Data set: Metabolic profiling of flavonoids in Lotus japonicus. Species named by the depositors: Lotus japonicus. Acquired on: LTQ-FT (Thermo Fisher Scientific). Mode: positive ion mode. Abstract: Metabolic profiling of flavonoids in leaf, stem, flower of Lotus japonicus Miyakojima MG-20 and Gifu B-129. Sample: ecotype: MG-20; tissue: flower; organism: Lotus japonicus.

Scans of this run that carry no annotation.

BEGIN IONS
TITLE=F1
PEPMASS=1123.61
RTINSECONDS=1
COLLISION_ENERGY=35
1107.76 5
1106.67 16
1105.62 28
1096.69 2
1095.66 3
1067.69 18
1066.64 69
1065.58 100
1038.71 2
1037.66 3
996.62 2
995.60 3
994.56 8
863.38 2
END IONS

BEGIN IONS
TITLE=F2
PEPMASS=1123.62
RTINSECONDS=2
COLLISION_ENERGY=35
1107.80 4
1106.67 14
1105.61 24
1095.65 4
1067.71 18
1066.63 58
1065.59 100
1037.60 3
996.56 2
995.58 4
994.60 8
863.51 3
END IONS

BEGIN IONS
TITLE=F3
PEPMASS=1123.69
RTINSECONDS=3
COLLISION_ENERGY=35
1107.69 7
1106.66 14
1105.62 23
1096.75 3
1095.62 3
1067.59 21
1066.61 59
1065.65 100
1061.79 2
1038.60 2
1037.51 4
995.64 4
994.66 8
863.45 2
END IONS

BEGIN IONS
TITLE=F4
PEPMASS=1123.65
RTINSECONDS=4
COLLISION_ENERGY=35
1107.70 5
1106.64 15
1105.62 22
1095.64 3
1067.60 18
1066.62 62
1065.57 100
1037.57 3
995.71 4
994.59 6
END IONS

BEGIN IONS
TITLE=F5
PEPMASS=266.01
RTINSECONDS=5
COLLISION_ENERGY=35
249.05 100
END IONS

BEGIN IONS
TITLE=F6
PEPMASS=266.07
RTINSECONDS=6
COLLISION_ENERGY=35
249.00 100
END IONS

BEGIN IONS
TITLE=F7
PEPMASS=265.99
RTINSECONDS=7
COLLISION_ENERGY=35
249.02 100
END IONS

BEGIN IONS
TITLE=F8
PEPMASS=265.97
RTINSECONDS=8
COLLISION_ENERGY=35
248.99 100
END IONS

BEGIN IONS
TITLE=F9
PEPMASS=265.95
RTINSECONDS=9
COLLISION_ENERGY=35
249.03 100
END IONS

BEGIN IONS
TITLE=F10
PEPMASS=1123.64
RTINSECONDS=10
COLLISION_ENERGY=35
1107.73 5
1106.63 14
1105.62 24
1096.65 3
1095.58 4
1067.62 17
1066.65 61
1065.64 100
1037.60 4
995.59 4
994.64 9
948.84 2
864.57 2
863.48 2
END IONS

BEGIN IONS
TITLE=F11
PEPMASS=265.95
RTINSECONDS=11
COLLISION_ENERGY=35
249.08 100
END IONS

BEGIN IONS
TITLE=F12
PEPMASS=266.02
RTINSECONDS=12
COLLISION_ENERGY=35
249.09 100
END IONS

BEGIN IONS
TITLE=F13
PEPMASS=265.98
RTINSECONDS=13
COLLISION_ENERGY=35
249.05 100
END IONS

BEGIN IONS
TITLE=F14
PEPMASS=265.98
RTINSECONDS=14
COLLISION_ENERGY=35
249.05 100
END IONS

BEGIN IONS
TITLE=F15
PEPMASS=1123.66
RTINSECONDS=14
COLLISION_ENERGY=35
1107.69 5
1106.74 15
1105.70 22
1095.67 3
1067.78 17
1066.68 64
1065.63 100
1038.72 4
1037.66 3
995.59 4
994.56 7
863.55 2
END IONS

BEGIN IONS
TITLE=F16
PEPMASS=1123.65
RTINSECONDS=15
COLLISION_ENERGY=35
1107.78 6
1106.65 16
1105.66 23
1096.61 2
1095.64 4
1067.63 20
1066.63 62
1065.61 100
1037.61 4
995.65 4
994.60 7
863.53 3
END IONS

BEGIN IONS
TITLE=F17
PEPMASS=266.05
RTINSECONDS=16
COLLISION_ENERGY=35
249.10 100
END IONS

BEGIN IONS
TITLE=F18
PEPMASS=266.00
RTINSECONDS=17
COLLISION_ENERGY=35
249.14 100
END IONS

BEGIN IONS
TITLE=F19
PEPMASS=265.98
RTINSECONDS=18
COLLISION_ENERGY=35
249.02 100
END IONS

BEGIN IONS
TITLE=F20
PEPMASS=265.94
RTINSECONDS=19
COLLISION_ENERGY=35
249.05 100
END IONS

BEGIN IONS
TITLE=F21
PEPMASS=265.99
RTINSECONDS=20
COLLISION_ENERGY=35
249.07 100
END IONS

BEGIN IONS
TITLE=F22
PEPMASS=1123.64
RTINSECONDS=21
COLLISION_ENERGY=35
1107.75 4
1106.65 17
1105.60 26
1096.67 2
1095.66 4
1067.61 17
1066.60 64
1065.56 100
1038.55 3
1037.60 3
995.54 4
994.59 9
863.54 3
END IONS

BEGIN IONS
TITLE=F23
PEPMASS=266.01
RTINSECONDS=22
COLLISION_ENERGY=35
249.04 100
END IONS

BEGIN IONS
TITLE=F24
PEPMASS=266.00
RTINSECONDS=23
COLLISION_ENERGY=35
249.12 100
END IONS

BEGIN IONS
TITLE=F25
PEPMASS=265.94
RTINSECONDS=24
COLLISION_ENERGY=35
249.15 100
END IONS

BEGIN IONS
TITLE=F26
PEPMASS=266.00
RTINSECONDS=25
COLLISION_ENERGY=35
249.03 100
END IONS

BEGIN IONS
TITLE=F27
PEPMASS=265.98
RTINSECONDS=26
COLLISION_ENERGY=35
249.07 100
END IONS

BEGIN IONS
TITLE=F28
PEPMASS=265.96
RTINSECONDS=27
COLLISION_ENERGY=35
249.07 100
END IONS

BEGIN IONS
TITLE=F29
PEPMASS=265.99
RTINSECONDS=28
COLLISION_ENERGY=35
249.15 100
END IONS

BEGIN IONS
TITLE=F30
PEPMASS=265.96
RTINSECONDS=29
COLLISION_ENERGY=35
249.05 100
END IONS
